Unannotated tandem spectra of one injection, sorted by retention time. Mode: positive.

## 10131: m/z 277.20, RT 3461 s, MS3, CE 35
m/z	Rel. Int.
259.1443	100
165.0766	88
231.1912	57
161.1120	40
241.4118	38
146.9008	35
213.2562	34
203.0305	19
163.1695	19
134.9201	19
149.2047	19
94.9085	16
123.1329	15
107.1793	15

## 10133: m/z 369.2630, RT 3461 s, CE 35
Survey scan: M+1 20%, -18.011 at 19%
m/z	Rel. Int.
351.3136	100
277.2169	94
295.1603	40
259.2383	7
241.2785	6
333.3697	5
165.1669	3
175.0913	3
231.1013	3
173.0927	3
149.0740	3
179.1897	2
147.0042	2
193.1926	1

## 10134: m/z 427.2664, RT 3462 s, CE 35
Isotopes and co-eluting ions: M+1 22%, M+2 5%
m/z	Rel. Int.
327.2482	100
409.4701	69
353.3279	20
269.2226	19
368.1776	13
178.1907	5
257.2846	5
339.2655	3
279.9725	3
356.3228	3
355.3857	3
385.9208	3
245.1656	2
374.2731	2

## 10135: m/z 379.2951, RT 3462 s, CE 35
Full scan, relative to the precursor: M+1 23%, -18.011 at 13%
m/z	Rel. Int.
362.3099	100
361.3469	66
363.3705	12
344.4062	11
290.2634	2
245.2271	1
291.2814	1
263.2949	1

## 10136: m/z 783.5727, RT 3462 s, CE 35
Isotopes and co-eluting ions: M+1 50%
m/z	Rel. Int.
507.2265	100
615.2376	98
638.7124	88
734.4313	76
766.8239	75
550.0587	51
695.9279	48
621.1034	35
768.6218	34
647.4725	32
707.3339	32
339.9138	31
641.7076	25
654.5391	24

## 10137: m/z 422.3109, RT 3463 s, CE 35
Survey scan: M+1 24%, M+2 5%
m/z	Rel. Int.
365.2456	100
270.1160	61
405.1217	59
387.3407	55
414.2621	48
406.0042	42
374.3613	42
386.4214	40
347.1498	36
301.8025	35
299.0891	31
155.8983	20
356.1298	19
352.6612	18

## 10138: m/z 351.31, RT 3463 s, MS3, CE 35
m/z	Rel. Int.
277.2614	100
295.2655	29
241.2212	21
333.2636	18
259.2043	12
163.0252	11
187.2246	8
135.0013	8
231.1532	7
124.9663	6
216.9493	5
179.1693	5
249.2685	4
189.3210	4

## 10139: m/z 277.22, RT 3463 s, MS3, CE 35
m/z	Rel. Int.
259.2328	100
207.0299	32
231.3925	17
241.1128	16
164.9796	15
162.9139	13
110.9590	13
149.0455	12
147.1916	11
156.7947	11
187.1119	10
191.1342	9
213.1431	8
189.2855	8

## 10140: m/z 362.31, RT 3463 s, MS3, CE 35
m/z	Rel. Int.
345.2939	100
291.2866	27
344.2851	20
274.1411	11
248.2283	6
327.5335	5
273.1647	5
290.1909	4
256.1385	4
246.3297	3
227.3903	2
276.1316	2
228.2525	2
245.1961	2

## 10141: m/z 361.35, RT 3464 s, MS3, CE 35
m/z	Rel. Int.
344.3473	100
290.2599	49
345.3672	31
343.3382	20
273.2560	11
291.3063	11
245.2320	9
255.2150	7
247.0871	5
227.1822	4
272.1551	3
171.1424	3
152.0244	3
326.4413	3

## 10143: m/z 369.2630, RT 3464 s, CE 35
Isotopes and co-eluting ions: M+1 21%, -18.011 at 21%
m/z	Rel. Int.
351.2361	100
277.2117	68
295.1809	23
259.2427	7
149.0930	5
231.2259	4
227.1288	3
241.2377	3
151.1048	2
165.1441	2
161.1389	2
173.1346	2
213.0547	2
163.1207	2

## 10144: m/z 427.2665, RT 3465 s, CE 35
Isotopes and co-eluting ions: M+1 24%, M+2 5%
m/z	Rel. Int.
327.1784	100
409.3523	70
353.1833	17
269.1678	9
391.3796	8
277.3191	7
223.0917	4
296.0768	4
287.0463	4
263.2573	3
394.3196	3
302.9323	3
307.1342	3
339.4178	3

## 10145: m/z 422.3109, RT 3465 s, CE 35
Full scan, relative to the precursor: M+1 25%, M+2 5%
m/z	Rel. Int.
270.2493	100
387.7958	60
369.9465	41
352.2693	30
405.9806	29
405.0636	27
415.2671	27
365.2971	23
268.8835	20
322.3428	11
303.0999	8
288.1511	8
413.9883	8
184.0771	8

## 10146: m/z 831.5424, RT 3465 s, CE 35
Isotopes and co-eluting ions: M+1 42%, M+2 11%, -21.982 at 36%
m/z	Rel. Int.
816.1594	100
362.8011	85
806.4166	74
815.1001	64
725.7763	57
813.4789	50
791.5703	44
502.5006	30
602.1527	29
744.9755	27
629.4239	26
524.9680	21
795.2065	21
766.9128	17

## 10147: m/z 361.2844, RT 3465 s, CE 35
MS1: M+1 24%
m/z	Rel. Int.
344.3210	100
290.2607	36
245.2620	10
343.3568	8
273.1754	8
255.2810	4
227.1476	4
247.1270	3
272.1901	3
326.3317	2
189.0149	1
229.2651	1
254.1472	1
194.0856	1

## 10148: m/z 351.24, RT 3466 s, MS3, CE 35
m/z	Rel. Int.
277.2823	100
259.2928	23
295.3008	11
241.1502	11
333.4273	6
163.0580	5
249.3407	5
161.1270	4
231.2568	4
179.3098	3
171.2541	3
149.2153	3
235.3448	2
175.2131	2

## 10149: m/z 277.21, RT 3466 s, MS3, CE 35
m/z	Rel. Int.
259.1752	100
165.1708	48
241.1748	47
147.0675	38
231.3367	36
149.0914	33
221.2013	31
162.8918	30
185.1307	27
235.0221	20
189.1958	18
121.1278	16
161.2106	14
159.0723	14

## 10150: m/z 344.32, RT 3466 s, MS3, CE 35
m/z	Rel. Int.
302.2140	100
245.1838	54
326.2347	41
255.2238	41
273.1730	30
206.2876	26
218.1861	24
204.1436	21
163.9756	15
205.6697	14
194.1005	13
316.3850	13
227.0062	9
156.9037	8

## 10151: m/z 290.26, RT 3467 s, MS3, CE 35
m/z	Rel. Int.
273.2484	100
227.0628	69
272.1716	61
245.2328	55
255.1768	52
164.0198	33
199.0918	21
229.1077	19
247.0335	14
185.1773	11
165.8734	11
215.0996	10
145.0606	10
216.7915	9

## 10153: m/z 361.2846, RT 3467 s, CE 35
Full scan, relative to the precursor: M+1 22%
m/z	Rel. Int.
344.3036	100
290.3001	43
273.2990	12
245.2293	10
255.2681	6
227.1961	5
247.2607	3
326.3406	2
342.4224	2
163.9942	2
194.1448	2
237.2914	1
147.0807	1

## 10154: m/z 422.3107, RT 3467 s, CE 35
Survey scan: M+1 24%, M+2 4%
m/z	Rel. Int.
405.3207	100
270.2982	94
370.4229	85
388.0955	48
369.7911	44
414.3837	34
352.2748	31
386.9976	27
252.1945	23
405.9511	21
374.3495	20
325.3598	20
227.1414	14
319.9828	13

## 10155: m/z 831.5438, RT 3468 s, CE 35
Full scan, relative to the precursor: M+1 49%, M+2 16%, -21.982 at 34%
m/z	Rel. Int.
813.4310	100
765.4495	43
795.5906	28
298.8638	27
793.7951	27
558.1773	25
635.1723	24
271.0418	24
340.8218	20
630.4976	17
327.3483	17
734.2687	16
717.1082	14
747.1456	14

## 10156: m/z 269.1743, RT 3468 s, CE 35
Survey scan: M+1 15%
m/z	Rel. Int.
195.0380	100
149.1076	54
177.0703	45
251.1503	45
159.0960	44
233.2177	14
179.1185	12
133.0858	6
93.0949	5
135.0396	5
215.0291	5
110.8749	3
117.0133	3
217.8595	3

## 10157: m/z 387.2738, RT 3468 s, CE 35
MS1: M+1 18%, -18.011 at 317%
m/z	Rel. Int.
369.4301	100
370.2017	53
269.1730	34
341.2339	25
296.1362	20
357.6530	20
227.2238	19
202.8569	18
297.2291	15
313.1429	10
351.3150	10
215.0676	9
312.1588	9
344.2657	8

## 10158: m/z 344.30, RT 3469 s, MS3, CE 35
m/z	Rel. Int.
302.3046	100
245.1601	49
218.1182	40
206.1969	36
326.3766	33
194.1368	29
273.1473	22
316.2642	20
274.1547	13
188.9442	11
204.2247	10
284.3091	9
175.1960	9
178.1414	8

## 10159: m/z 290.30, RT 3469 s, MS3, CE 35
m/z	Rel. Int.
273.2933	100
245.2155	90
227.1359	47
255.3176	31
272.2136	24
163.9154	23
247.1827	15
254.1017	14
140.0495	13
178.0922	10
150.9844	8
203.2593	8
180.0771	7
192.2217	7

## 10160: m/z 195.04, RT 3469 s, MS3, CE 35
m/z	Rel. Int.
176.9807	100
133.2054	47
159.0434	39
149.1705	26
135.1719	13
131.1296	11
151.1358	10
81.0351	4

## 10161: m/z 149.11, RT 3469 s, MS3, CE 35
m/z	Rel. Int.
106.9521	100
92.8867	84
121.0081	71
80.3761	18
79.0484	9
94.9245	5
81.0411	5

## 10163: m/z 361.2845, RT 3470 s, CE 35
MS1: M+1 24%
m/z	Rel. Int.
344.3259	100
290.1913	40
273.3034	11
245.2099	9
255.3038	5
227.2470	4
247.1653	3
326.3997	3
164.0110	2
215.1891	1

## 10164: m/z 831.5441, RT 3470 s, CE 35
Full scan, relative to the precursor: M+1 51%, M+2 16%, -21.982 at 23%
m/z	Rel. Int.
653.1846	100
742.5524	96
700.4008	81
760.3818	71
795.2778	71
796.3325	51
758.9973	48
771.0626	46
777.2577	36
712.9810	33
808.1436	33
508.4271	32
734.8169	28
733.1088	28

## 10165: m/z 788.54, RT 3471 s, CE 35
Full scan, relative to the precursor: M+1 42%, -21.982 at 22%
m/z	Rel. Int.
603.5759	100
684.5839	3
679.4340	3
384.2260	2
624.3159	2
731.0016	2

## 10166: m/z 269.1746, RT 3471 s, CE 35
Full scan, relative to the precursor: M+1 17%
m/z	Rel. Int.
195.0269	100
177.0109	63
149.0883	54
159.1033	47
251.1309	25
179.1595	14
135.0466	8
133.0145	8
80.9956	5
233.2249	5
94.9241	4
92.9906	3
223.2290	3
120.9498	3

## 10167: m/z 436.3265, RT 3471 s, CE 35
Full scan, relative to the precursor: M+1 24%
m/z	Rel. Int.
269.1528	100
369.3312	49
351.2861	34
251.2369	6
229.2677	4
233.2183	4
418.1273	3
215.2486	3
333.2496	3
354.9756	3
217.9640	2
179.0188	2
401.0065	2
419.2487	2

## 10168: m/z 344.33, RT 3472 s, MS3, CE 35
m/z	Rel. Int.
302.2286	100
326.2974	60
218.1915	50
245.2409	48
273.1957	44
204.0874	41
274.2348	31
194.1527	27
316.2312	23
206.1523	23
232.1263	16
164.1118	15
227.1984	15
284.1653	11

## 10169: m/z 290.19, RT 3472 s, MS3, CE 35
m/z	Rel. Int.
273.1519	100
245.1434	75
255.2221	52
227.2195	30
272.2047	29
229.3497	26
201.4242	23
247.1419	20
262.3392	17
237.1258	15
254.4338	15
164.0222	12
140.1385	11
215.1247	10

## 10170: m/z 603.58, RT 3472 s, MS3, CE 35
m/z	Rel. Int.
283.3887	100
319.5345	54
249.4178	41
235.1595	31
301.0208	23
247.3552	16

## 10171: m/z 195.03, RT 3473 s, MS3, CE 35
m/z	Rel. Int.
177.1031	100
149.0378	43
135.0135	35
159.0871	15
130.9640	10
121.0271	9
133.1194	9
106.7931	4
92.9895	4
110.8552	2
95.1992	2
76.9092	2
129.1532	2
117.0052	2

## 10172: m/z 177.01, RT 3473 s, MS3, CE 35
m/z	Rel. Int.
159.1069	100
149.1517	28
135.1697	14
130.9750	7
80.8525	6
107.1028	5
93.0860	5
120.9984	5
133.0551	3
91.0445	3
119.0610	2
85.0385	2
144.0634	1
98.9920	1

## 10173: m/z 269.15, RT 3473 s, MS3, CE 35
m/z	Rel. Int.
195.1045	100
177.1184	55
251.3496	24
179.1315	22
149.0561	20
131.1872	11
159.0777	11
132.9089	8
213.1804	6
159.6814	5
160.8716	4
187.1044	4
215.2828	4
98.4408	3

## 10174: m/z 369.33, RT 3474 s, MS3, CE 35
m/z	Rel. Int.
351.4324	100
277.3475	50
295.1291	27
241.1629	10
259.2981	9
325.2905	8
164.9319	5
221.0045	5
269.0699	4
151.2039	3

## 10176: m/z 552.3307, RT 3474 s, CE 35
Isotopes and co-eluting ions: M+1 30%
m/z	Rel. Int.
534.4543	100
516.5025	8
533.3824	8
184.0734	5
471.9856	1
461.9600	1
515.4167	1

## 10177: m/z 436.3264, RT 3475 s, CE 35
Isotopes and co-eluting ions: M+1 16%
m/z	Rel. Int.
269.1157	100
351.3094	40
369.2419	39
229.2168	11
418.4549	6
177.1079	4
251.1999	4
158.9644	4
173.1137	3
387.2974	3
333.2961	2
401.4302	2
261.1385	2
386.4629	2

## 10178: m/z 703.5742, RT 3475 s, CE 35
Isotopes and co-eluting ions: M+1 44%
m/z	Rel. Int.
683.3297	100
668.4128	48
650.3813	47
686.5473	36
440.1489	27
497.4045	25
618.2310	25
356.1168	17
665.1468	16
590.0672	15
381.1875	12
506.5486	11
660.2364	11
432.2579	8

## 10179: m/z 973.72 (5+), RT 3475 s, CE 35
m/z	Rel. Int.
1087.8284	100
1953.7704	54
934.7245	53
952.2084	49
1140.2070	46
1058.9637	31
1913.1068	30
1168.3975	27
1943.8827	26
1974.5988	25
1972.7115	24
1925.2467	22
1960.6960	19
1996.6062	17

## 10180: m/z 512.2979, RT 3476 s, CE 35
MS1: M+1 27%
m/z	Rel. Int.
494.2663	100
433.2930	51
451.0981	47
371.3724	21
353.2188	11
415.2050	11
476.4985	8
279.2676	5
321.1021	4
469.0345	3
261.1751	3
422.1013	3
449.1852	2
296.9775	2

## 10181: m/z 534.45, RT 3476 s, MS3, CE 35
m/z	Rel. Int.
516.4128	100
401.9436	14
184.1472	11
457.6286	10
180.9610	9
447.2640	8
408.7582	6
372.3124	6
162.9963	3

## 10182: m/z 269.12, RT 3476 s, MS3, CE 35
m/z	Rel. Int.
195.0985	100
176.9662	67
149.0822	59
251.1565	49
159.0671	48
179.0672	24
212.7548	12
134.7247	11
233.1909	10
98.9456	8
215.3766	7
92.9305	6
111.1467	5
147.0545	5

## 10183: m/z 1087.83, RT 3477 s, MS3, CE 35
m/z	Rel. Int.
1034.1942	100
952.3453	36
1009.5269	29
830.7587	26
1054.5297	21
785.2355	20
653.6724	17
757.5614	15
1059.0754	13
847.4779	12
470.8984	10
1055.2092	10
795.0277	9
1040.3992	9

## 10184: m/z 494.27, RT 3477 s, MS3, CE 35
m/z	Rel. Int.
433.2465	100
451.2732	51
415.3194	15
476.3605	8
353.3896	4
309.0428	3
420.4398	3
279.1049	3
458.1646	2
406.1890	2
323.2044	2
261.2535	1
272.4714	1
403.1814	1

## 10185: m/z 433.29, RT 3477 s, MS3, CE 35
m/z	Rel. Int.
279.1871	100
415.0164	51
243.2538	33
261.2885	17
334.9702	9
349.1561	8
233.4766	8
200.9987	6

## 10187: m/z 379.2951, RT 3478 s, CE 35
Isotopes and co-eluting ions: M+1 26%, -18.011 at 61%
m/z	Rel. Int.
361.2866	100
344.3770	2
362.2145	2

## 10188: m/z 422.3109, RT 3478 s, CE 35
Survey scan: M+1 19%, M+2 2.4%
m/z	Rel. Int.
269.1302	100
404.2934	91
369.2508	60
387.0285	59
355.2434	58
405.2531	47
337.3105	38
373.0532	38
351.1629	34
302.1422	18
271.0298	17
267.2424	12
227.0333	12
391.0768	10

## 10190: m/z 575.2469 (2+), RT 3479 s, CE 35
m/z	Rel. Int.
984.2288	100
869.3020	57
281.0699	26
966.4973	22
557.0993	21
722.1525	19
557.8586	12
507.3275	12
552.1592	11
985.0598	10
410.1791	9
510.7061	9
561.4616	9
759.4772	9

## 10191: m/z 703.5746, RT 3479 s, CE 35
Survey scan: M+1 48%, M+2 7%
m/z	Rel. Int.
680.6096	100
686.5407	88
685.4666	51
668.4030	24
614.4100	19
694.8796	17
628.9977	13
689.5172	12
394.9015	12
682.3074	12
626.4719	12
645.4496	12
675.8527	10
650.9352	9

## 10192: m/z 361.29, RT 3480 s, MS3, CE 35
m/z	Rel. Int.
344.3022	100
290.2960	35
343.4619	16
273.2702	10
245.1951	8
255.1927	5
247.1736	4
227.1628	3
272.4037	3
326.3176	3
237.1871	2
203.1433	1
254.4644	1
235.2125	1

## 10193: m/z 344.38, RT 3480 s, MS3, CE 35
m/z	Rel. Int.
302.2385	100
245.3978	83
218.2062	59
147.8849	56
164.0999	55
300.2585	54
204.2171	48
316.4244	39
231.3141	32
241.1989	30
232.2522	26
205.3811	26
190.1346	23
194.2343	23

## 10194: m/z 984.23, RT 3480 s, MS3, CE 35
m/z	Rel. Int.
966.4895	100
690.3719	10
949.3003	4
460.3576	3
507.6277	2

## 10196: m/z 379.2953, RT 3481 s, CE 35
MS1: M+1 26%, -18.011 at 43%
m/z	Rel. Int.
361.3329	100
344.4564	2
362.4184	1

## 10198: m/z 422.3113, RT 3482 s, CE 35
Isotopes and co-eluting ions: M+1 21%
m/z	Rel. Int.
404.3555	100
387.2357	74
405.2422	61
351.3396	55
373.0399	51
369.0139	47
285.2201	39
203.1412	32
327.1974	31
391.2807	23
403.2269	21
269.0635	20
299.1650	20
329.0932	18

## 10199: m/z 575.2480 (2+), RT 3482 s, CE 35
m/z	Rel. Int.
984.2029	100
869.2132	72
557.4889	37
722.2609	23
281.1013	23
966.3682	22
501.6795	16
851.4413	12
552.1575	12
510.7128	11
967.4225	10
672.3000	10
759.1765	10
478.3422	8

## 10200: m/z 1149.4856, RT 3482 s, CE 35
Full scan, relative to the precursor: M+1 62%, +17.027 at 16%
m/z	Rel. Int.
1131.3983	100
1126.4253	23
855.3394	12
527.5645	11
704.3922	7
844.0627	5
337.8438	4
1049.8091	3
672.1419	3
507.2825	3
851.1625	2

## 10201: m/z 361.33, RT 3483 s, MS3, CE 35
m/z	Rel. Int.
344.1897	100
290.2903	31
273.1191	9
255.1805	5
245.2185	5
247.2253	3
272.4803	3
326.1166	2
229.2429	2
227.1972	1
193.9578	1
175.1427	1

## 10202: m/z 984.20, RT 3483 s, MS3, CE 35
m/z	Rel. Int.
966.2629	100
355.0969	62
869.5969	35
868.8989	24
705.3575	18
967.4998	7

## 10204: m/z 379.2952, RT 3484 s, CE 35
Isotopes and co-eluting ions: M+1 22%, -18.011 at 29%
m/z	Rel. Int.
361.3164	100
344.4495	2
290.3594	1
362.3262	1

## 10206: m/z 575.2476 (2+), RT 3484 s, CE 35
m/z	Rel. Int.
984.2737	100
869.2297	45
966.4004	22
557.5148	20
510.8134	19
722.2438	17
851.3959	17
507.2625	12
478.1897	10
658.9172	9
263.1168	7
166.0811	7
759.2742	7
855.1204	6

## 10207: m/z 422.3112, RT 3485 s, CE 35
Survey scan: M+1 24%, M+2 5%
m/z	Rel. Int.
269.1401	100
359.2193	99
373.2636	97
346.7033	91
405.1385	85
391.1458	70
369.0880	64
283.3524	64
377.2051	62
387.2881	53
246.9685	45
314.9197	26
285.2098	25
385.3158	23

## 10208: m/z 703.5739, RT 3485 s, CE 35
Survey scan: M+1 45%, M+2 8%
m/z	Rel. Int.
685.5652	100
686.5308	74
677.7839	45
668.6315	30
641.4040	16
673.9830	14
386.9921	12
472.2866	12
410.2744	6
649.3087	6
623.0764	5

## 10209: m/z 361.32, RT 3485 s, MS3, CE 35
m/z	Rel. Int.
344.3214	100
290.2721	35
343.5051	16
273.2826	9
245.2408	7
255.2302	5
272.6151	4
247.2805	4
326.3633	3
227.2596	3
229.3863	2
194.1704	1
199.1152	1
275.3437	1

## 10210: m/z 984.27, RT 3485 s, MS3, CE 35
m/z	Rel. Int.
966.4929	100
507.4898	12
557.5049	9
820.2029	7
930.3533	5
383.7312	4
276.9663	4
967.7354	3
630.9509	2

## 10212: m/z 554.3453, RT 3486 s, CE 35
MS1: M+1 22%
m/z	Rel. Int.
536.4797	100
184.0727	88
535.4210	9
466.2968	6
258.2681	5
518.0378	5
534.6986	5
182.9057	3
510.1384	3
437.3832	3
375.1632	3
490.3482	3
286.3514	3
488.7388	2

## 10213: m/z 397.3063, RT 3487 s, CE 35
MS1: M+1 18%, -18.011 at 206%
m/z	Rel. Int.
379.2976	100
361.3136	15
362.3885	1

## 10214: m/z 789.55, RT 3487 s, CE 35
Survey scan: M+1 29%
m/z	Rel. Int.
604.6465	100
603.6492	30
771.6455	16
770.8600	14
762.0225	9
686.7266	6
363.9102	5
564.3624	5
717.3637	4
540.2075	4
752.7226	3
353.2119	2

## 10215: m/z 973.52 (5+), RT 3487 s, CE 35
m/z	Rel. Int.
1976.7728	100
1961.0056	92
1994.8640	73
1997.9568	29
1087.4651	27
1959.5486	26
1140.2869	25
934.6744	20
1874.0951	19
1987.7670	17
1975.8079	13
952.2925	13
1822.8395	12
1168.5880	11

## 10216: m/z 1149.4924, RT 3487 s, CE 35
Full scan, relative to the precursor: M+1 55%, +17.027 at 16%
m/z	Rel. Int.
1131.6172	100
1131.0160	44
314.8476	28
487.0548	19
966.5377	16
1085.3064	9

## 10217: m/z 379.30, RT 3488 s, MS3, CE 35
m/z	Rel. Int.
361.3032	100
332.3685	6
292.3222	6
362.3753	5
344.3928	2
350.2879	1

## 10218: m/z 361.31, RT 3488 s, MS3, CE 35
m/z	Rel. Int.
332.2709	100
275.3258	6
216.1805	4
125.0768	4
314.2698	4
344.3997	1
228.5394	1
276.0636	1

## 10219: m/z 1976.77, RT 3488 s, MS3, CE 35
m/z	Rel. Int.
1956.3518	100
1884.9248	52
1938.1255	48
1931.2598	42
1963.2837	35
1964.8879	35
1974.6079	32
1828.6365	23
1872.3616	21
1939.8044	21
1864.3616	16
1950.1350	13
1970.6040	11
1948.8833	11

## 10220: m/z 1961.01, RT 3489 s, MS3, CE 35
m/z	Rel. Int.
1928.9297	100
1935.8987	56
1921.3840	47
1941.7480	26
1851.6179	23
1881.6555	14
1948.1614	13
1898.4700	10
1901.8931	9
1709.1682	8
1916.1868	8
1799.6250	7
1886.2280	7
1896.3621	6

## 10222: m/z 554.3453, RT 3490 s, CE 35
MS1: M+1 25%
m/z	Rel. Int.
183.9807	100
536.3848	70
182.8372	5
439.3788	5
526.2243	4
463.3081	4
500.4713	3
535.1219	3
544.1570	2
531.7759	1

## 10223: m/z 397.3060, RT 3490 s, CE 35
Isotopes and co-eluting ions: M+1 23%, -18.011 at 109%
m/z	Rel. Int.
379.2735	100
361.3380	17
380.3069	1

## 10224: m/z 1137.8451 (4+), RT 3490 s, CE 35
m/z	Rel. Int.
1345.2554	100
1970.4135	63
1415.2823	53
1306.9441	39
1089.7726	33
1900.4298	23
1009.1366	23
1061.5935	22
1033.4832	22
1985.8143	16
1937.1160	15
1111.7816	14
1054.4998	13
1307.5874	11

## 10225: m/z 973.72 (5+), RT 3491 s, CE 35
m/z	Rel. Int.
1972.8319	100
1993.1995	81
1980.1613	75
1885.3273	57
1087.6367	50
1986.3278	41
934.8083	36
1938.9899	32
952.1363	19
1958.3680	18
1963.6560	18
1968.2491	15
1974.4696	14
1133.1882	13

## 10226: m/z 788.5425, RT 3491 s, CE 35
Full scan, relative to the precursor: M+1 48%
m/z	Rel. Int.
604.6906	100
603.9644	63
739.5187	21
630.3576	10
662.9291	6
771.2702	6
287.2646	5
746.7613	5
761.7835	4
493.0964	3
690.7048	3
653.0504	3
562.9387	2
528.9407	2

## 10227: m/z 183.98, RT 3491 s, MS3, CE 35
m/z	Rel. Int.
85.8101	100
124.7503	13
86.4856	11

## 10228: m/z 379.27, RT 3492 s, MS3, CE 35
m/z	Rel. Int.
361.3308	100
332.4283	7
362.2763	6
292.2293	3
344.3381	2
326.2371	1

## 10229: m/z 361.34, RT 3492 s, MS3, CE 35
m/z	Rel. Int.
332.4235	100
276.2505	5
275.1399	4
344.3142	2
314.5576	2
179.8424	2
292.0450	2
216.4976	1
212.0922	1

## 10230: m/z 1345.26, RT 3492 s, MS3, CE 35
m/z	Rel. Int.
1307.2395	100
1074.9246	70
1312.4973	52
965.4757	51
1302.7991	42
1268.6387	41
1076.1759	37
1193.9486	36
1274.3948	33
1241.3835	30
882.9061	23
1313.6057	22
638.5407	17
1112.7772	14

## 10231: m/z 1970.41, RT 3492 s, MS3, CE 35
m/z	Rel. Int.
1965.9509	100
1824.4514	57
1959.6077	42
1968.1497	40
1942.6091	33
1947.3513	32
1960.8450	32
1929.4485	31
1926.3784	21
1940.5403	19
1927.7666	18
1901.6538	14
1838.9866	11
1955.1143	10

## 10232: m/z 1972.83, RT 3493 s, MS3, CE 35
m/z	Rel. Int.
1887.3711	100
1948.5417	85
1877.8408	71
1853.5483	58
1931.7698	40
1956.0801	40
1945.2686	35
1968.2942	28
1910.8425	25
1960.5042	19
1895.7568	19
1858.8169	18
1951.0366	13
1930.1833	11

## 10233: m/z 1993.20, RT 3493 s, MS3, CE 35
m/z	Rel. Int.
1964.7322	100
1972.4460	98
1977.0779	78
1959.2251	70
1935.2063	59
1847.5908	51
1900.6536	46
1879.3384	42
1927.8020	36
1978.5129	34
1987.0222	31
1849.2056	27
1940.1921	25
1991.0701	22

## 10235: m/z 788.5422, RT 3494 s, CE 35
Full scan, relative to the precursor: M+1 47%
m/z	Rel. Int.
603.6224	100
776.2276	3
642.3161	3
647.6940	2
516.6055	1
662.3804	1
690.2454	1
683.2519	1
657.5401	1

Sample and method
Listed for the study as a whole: food metagenome, blank sample
Mass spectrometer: LTQ-FT (Thermo Fisher Scientific)
Sample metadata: food: Bread; organism: food metagenome
Project: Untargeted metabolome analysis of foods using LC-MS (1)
